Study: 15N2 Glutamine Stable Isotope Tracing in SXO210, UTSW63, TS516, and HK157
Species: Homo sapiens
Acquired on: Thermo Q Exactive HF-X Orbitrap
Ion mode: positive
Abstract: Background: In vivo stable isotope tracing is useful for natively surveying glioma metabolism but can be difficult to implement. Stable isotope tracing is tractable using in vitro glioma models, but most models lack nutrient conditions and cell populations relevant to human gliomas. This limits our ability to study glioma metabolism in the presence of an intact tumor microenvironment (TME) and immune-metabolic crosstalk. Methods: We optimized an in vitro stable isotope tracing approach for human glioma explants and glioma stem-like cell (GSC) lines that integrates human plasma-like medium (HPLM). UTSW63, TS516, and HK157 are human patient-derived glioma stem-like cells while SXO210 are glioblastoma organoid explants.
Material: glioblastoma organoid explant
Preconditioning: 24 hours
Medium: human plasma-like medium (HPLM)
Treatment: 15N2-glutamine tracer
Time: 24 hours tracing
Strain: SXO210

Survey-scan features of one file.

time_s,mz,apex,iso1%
638,142.938,3.7e5,-
638,331.053,3.7e5,-
638,194.117,2.9e5,19
638,164.920,2.7e5,-
638,160.060,2.4e5,-
638,180.894,2.2e5,-
638,278.860,2.2e5,-
638,346.330,2.1e5,-
638,262.887,1.9e5,-
638,196.868,1.5e5,-
638,225.246,1.5e5,-
638,132.065,1.4e5,-
638,177.086,1.4e5,-
638,180.086,1.2e5,-
638,207.017,1.2e5,-
638,308.089,1.2e5,-
638,194.153,1.1e5,-
638,174.886,1.0e5,-
638,235.092,9.4e4,-
638,300.842,9.1e4,-
638,183.965,7.4e4,-
638,212.164,6.7e4,-
638,199.107,6.5e4,-
638,398.810,6.1e4,-
638,213.093,5.5e4,-
638,187.107,4.2e4,-
638,325.051,4.1e4,-
638,224.908,4.1e4,-
638,316.816,4.0e4,-
638,205.081,3.9e4,-
638,204.097,3.8e4,-
638,142.086,3.7e4,-
638,212.070,3.7e4,-
638,547.401,3.3e4,-
638,134.081,3.3e4,-
639,263.086,3.7e5,13
639,212.037,1.2e5,-
639,225.244,1.1e5,-
639,294.834,1.1e5,-
639,285.068,9.0e4,-
